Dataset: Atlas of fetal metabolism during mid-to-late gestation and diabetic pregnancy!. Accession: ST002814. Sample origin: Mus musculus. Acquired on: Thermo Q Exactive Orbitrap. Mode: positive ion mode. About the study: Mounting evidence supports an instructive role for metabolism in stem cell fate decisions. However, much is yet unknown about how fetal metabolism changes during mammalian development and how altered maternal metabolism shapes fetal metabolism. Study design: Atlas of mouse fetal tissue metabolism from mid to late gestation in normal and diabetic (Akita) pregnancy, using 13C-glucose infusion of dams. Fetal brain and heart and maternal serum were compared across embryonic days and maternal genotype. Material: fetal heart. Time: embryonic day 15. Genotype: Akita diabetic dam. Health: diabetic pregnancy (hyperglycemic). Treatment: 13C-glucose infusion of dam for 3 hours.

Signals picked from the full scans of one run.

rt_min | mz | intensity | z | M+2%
12.09 | 326.238 | 9.3e3 | - | -
12.09 | 243.138 | 9.3e3 | - | -
12.09 | 212.070 | 8.8e3 | - | -
12.09 | 215.103 | 8.2e3 | - | -
12.09 | 140.021 | 8.1e3 | - | -
12.09 | 431.012 | 8.0e3 | - | -
12.09 | 382.201 | 7.9e3 | - | -
12.09 | 146.118 | 7.8e3 | - | -
12.09 | 158.165 | 7.6e3 | - | -
12.09 | 380.171 | 7.2e3 | - | -
12.09 | 139.112 | 7.2e3 | - | -
12.09 | 253.133 | 7.0e3 | - | -
12.09 | 142.123 | 6.5e3 | - | -
12.09 | 445.165 | 6.5e3 | - | -
12.09 | 128.071 | 6.5e3 | - | -
12.09 | 228.119 | 6.2e3 | - | -
12.09 | 161.092 | 6.1e3 | - | -
12.09 | 79.003 | 6.0e3 | - | -
12.09 | 161.096 | 6.0e3 | - | -
12.09 | 220.178 | 5.8e3 | - | -
12.09 | 138.066 | 5.5e3 | - | -
12.09 | 153.091 | 5.5e3 | - | -
12.09 | 189.148 | 5.2e3 | - | -
12.09 | 143.071 | 4.8e3 | - | -
12.15 | 147.132 | 1.0e5 | - | -
12.15 | 147.107 | 9.1e4 | - | -
12.15 | 212.129 | 5.5e4 | - | -
12.15 | 147.095 | 5.5e4 | - | -
12.15 | 209.075 | 5.2e4 | - | -
12.15 | 231.069 | 4.9e4 | - | -
12.15 | 129.103 | 4.2e4 | - | -
12.15 | 363.047 | 2.9e4 | - | -
12.15 | 311.036 | 2.3e4 | - | -
12.15 | 317.219 | 2.3e4 | - | -
12.15 | 147.124 | 2.2e4 | - | -
12.15 | 249.067 | 1.9e4 | - | -
12.15 | 283.037 | 1.7e4 | - | -
12.15 | 369.056 | 1.7e4 | - | -
12.15 | 173.110 | 1.6e4 | - | -
12.15 | 393.140 | 1.6e4 | - | -
12.15 | 247.043 | 1.1e4 | - | -
12.15 | 112.076 | 9.9e3 | - | -
12.15 | 297.041 | 9.7e3 | - | -
12.15 | 305.027 | 9.2e3 | - | -
12.15 | 451.124 | 8.5e3 | - | -
12.15 | 435.147 | 8.0e3 | - | -
12.15 | 377.162 | 8.0e3 | - | -
12.15 | 481.017 | 7.5e3 | - | -
12.15 | 500.142 | 7.3e3 | - | -
12.15 | 169.119 | 7.1e3 | - | -
12.15 | 187.097 | 6.7e3 | - | -
12.15 | 296.259 | 6.6e3 | - | -
12.15 | 315.039 | 6.4e3 | - | -
12.15 | 225.196 | 6.0e3 | - | -
12.15 | 314.179 | 5.4e3 | - | -
12.15 | 213.124 | 5.1e3 | - | -
12.20 | 147.092 | 6.7e4 | - | -
12.20 | 147.162 | 3.2e4 | - | -
12.20 | 291.024 | 1.6e4 | - | -
12.20 | 212.053 | 1.5e4 | - | -
12.20 | 212.123 | 8.7e3 | - | -
12.20 | 211.072 | 7.7e3 | - | -
12.20 | 416.028 | 7.1e3 | - | -
12.20 | 186.113 | 6.7e3 | - | -
12.26 | 147.134 | 3.5e4 | - | -
12.26 | 147.131 | 1.4e4 | - | -
12.26 | 262.238 | 5.8e3 | - | -
12.32 | 221.074 | 6.2e3 | - | -
12.37 | 212.177 | 2.4e4 | - | -
12.37 | 342.170 | 5.9e3 | - | -
12.43 | 468.183 | 3.4e4 | - | -
12.43 | 236.995 | 6.1e3 | - | -
12.43 | 91.054 | 5.5e3 | - | -
12.43 | 216.196 | 5.3e3 | - | -
12.49 | 366.041 | 6.3e4 | - | -
12.49 | 360.033 | 3.2e4 | - | -
12.49 | 304.066 | 2.9e4 | - | -
12.49 | 401.050 | 2.3e4 | - | -
12.49 | 555.148 | 2.2e4 | - | -
12.49 | 388.023 | 1.7e4 | - | -
12.49 | 423.033 | 1.6e4 | - | -
12.49 | 385.073 | 1.3e4 | - | -
12.49 | 176.962 | 9.7e3 | - | -
12.49 | 464.018 | 9.5e3 | - | -
12.49 | 157.123 | 8.8e3 | - | -
12.49 | 382.015 | 8.7e3 | - | -
12.49 | 160.108 | 7.3e3 | - | -
12.49 | 288.196 | 7.0e3 | - | -
12.49 | 157.109 | 6.6e3 | - | -
12.49 | 195.065 | 6.5e3 | - | -
12.49 | 206.103 | 6.5e3 | - | -
12.49 | 199.015 | 6.1e3 | - | -
12.49 | 184.966 | 5.8e3 | - | -
12.49 | 197.154 | 4.9e3 | - | -
12.49 | 371.315 | 4.8e3 | - | -
12.54 | 175.127 | 1.2e5 | - | -
12.54 | 175.144 | 1.1e5 | 1 | -
12.54 | 175.111 | 1.1e5 | - | -
12.54 | 158.093 | 9.8e4 | 1 | -
12.54 | 164.067 | 8.9e4 | 1 | 18
12.54 | 175.125 | 7.9e4 | - | -
12.54 | 386.207 | 7.5e4 | 1 | -
12.54 | 175.109 | 4.4e4 | - | -
12.54 | 175.129 | 4.1e4 | - | -
12.54 | 175.136 | 3.9e4 | - | -
12.54 | 175.055 | 2.4e4 | - | -
12.54 | 212.054 | 1.5e4 | - | -
12.54 | 212.117 | 1.5e4 | - | -
12.54 | 242.999 | 1.0e4 | - | -
12.54 | 407.055 | 8.3e3 | - | -
12.54 | 262.907 | 6.8e3 | - | -
12.54 | 271.227 | 6.5e3 | - | -
12.54 | 202.107 | 6.4e3 | - | -
12.54 | 198.097 | 6.3e3 | - | -
12.54 | 201.124 | 6.1e3 | - | -
12.54 | 180.102 | 6.1e3 | - | -
12.54 | 193.144 | 6.1e3 | - | -
12.54 | 157.086 | 5.7e3 | - | -
12.54 | 200.165 | 5.7e3 | - | -
12.60 | 175.113 | 1.0e5 | - | -
12.60 | 219.083 | 8.0e4 | - | -
12.60 | 123.041 | 5.8e4 | 1 | -
12.60 | 175.180 | 5.5e4 | - | -
12.60 | 97.992 | 5.2e4 | - | -
12.60 | 175.104 | 4.8e4 | - | -
12.60 | 254.092 | 3.8e4 | - | -
12.60 | 219.109 | 2.7e4 | - | -
12.60 | 175.152 | 2.7e4 | - | -
12.60 | 295.078 | 2.6e4 | - | -
12.60 | 238.115 | 2.6e4 | - | -
12.60 | 175.132 | 2.6e4 | - | -
12.60 | 70.065 | 2.3e4 | - | -
12.60 | 276.074 | 1.9e4 | - | -
12.60 | 130.098 | 1.8e4 | - | -
12.60 | 212.074 | 1.7e4 | - | -
12.60 | 237.081 | 1.6e4 | - | -
12.60 | 275.091 | 1.5e4 | - | -
12.60 | 253.096 | 1.4e4 | - | -
12.60 | 179.091 | 1.3e4 | - | -
12.60 | 371.212 | 1.1e4 | - | -
12.60 | 392.288 | 1.0e4 | - | -
12.60 | 235.057 | 1.0e4 | - | -
12.60 | 295.119 | 1.0e4 | - | -
12.60 | 177.958 | 8.3e3 | - | -
12.60 | 178.986 | 7.8e3 | - | -
12.60 | 253.059 | 7.1e3 | - | -
12.60 | 185.117 | 6.7e3 | - | -
12.60 | 187.108 | 6.4e3 | - | -
12.60 | 99.056 | 6.3e3 | - | -
12.60 | 324.899 | 6.2e3 | - | -
12.60 | 313.075 | 6.2e3 | - | -
12.60 | 192.160 | 6.2e3 | - | -
12.60 | 119.086 | 5.8e3 | - | -
12.60 | 246.243 | 5.1e3 | - | -
12.60 | 331.002 | 4.7e3 | - | -
12.60 | 179.107 | 4.6e3 | - | -
12.66 | 175.059 | 6.6e4 | - | -
12.66 | 180.045 | 5.1e4 | - | -
12.66 | 175.098 | 2.1e4 | - | -
12.66 | 213.075 | 1.7e4 | - | -
12.66 | 317.060 | 1.4e4 | - | -
12.66 | 244.933 | 1.1e4 | - | -
12.66 | 259.075 | 1.0e4 | - | -
12.66 | 175.155 | 9.1e3 | - | -
12.66 | 198.906 | 8.7e3 | - | -
12.66 | 162.907 | 7.2e3 | - | -
12.66 | 200.128 | 6.9e3 | - | -
12.66 | 319.030 | 6.7e3 | - | -
12.66 | 225.196 | 5.6e3 | - | -
12.71 | 175.146 | 7.5e4 | - | -
12.71 | 396.916 | 1.2e4 | - | -
12.71 | 188.092 | 6.9e3 | - | -
12.71 | 176.924 | 6.6e3 | - | -
12.71 | 279.093 | 6.6e3 | - | -
12.71 | 402.876 | 6.4e3 | - | -
12.77 | 212.126 | 1.7e4 | - | -
12.77 | 391.961 | 1.4e4 | - | -
12.77 | 163.033 | 1.1e4 | - | -
12.77 | 400.888 | 1.1e4 | - | -
12.77 | 380.894 | 5.8e3 | - | -
12.77 | 434.039 | 5.8e3 | - | -
12.77 | 215.016 | 5.1e3 | - | -
12.82 | 257.149 | 2.0e4 | - | -
12.82 | 322.910 | 1.3e4 | - | -
12.82 | 313.983 | 1.0e4 | - | -
12.82 | 143.011 | 6.2e3 | - | -
12.82 | 246.922 | 5.9e3 | - | -
12.82 | 302.917 | 5.7e3 | - | -
12.82 | 295.973 | 5.3e3 | - | -
12.82 | 183.975 | 4.6e3 | - | -
12.82 | 320.928 | 4.6e3 | - | -
12.88 | 189.142 | 9.0e3 | - | -
12.88 | 221.017 | 8.8e3 | - | -
12.88 | 370.000 | 4.7e3 | - | -
12.88 | 314.179 | 4.1e3 | - | -
12.88 | 191.164 | 4.1e3 | - | -
12.94 | 211.117 | 2.2e4 | - | -
12.94 | 144.113 | 1.4e4 | - | -
12.94 | 320.969 | 8.4e3 | - | -
12.94 | 233.099 | 6.4e3 | - | -
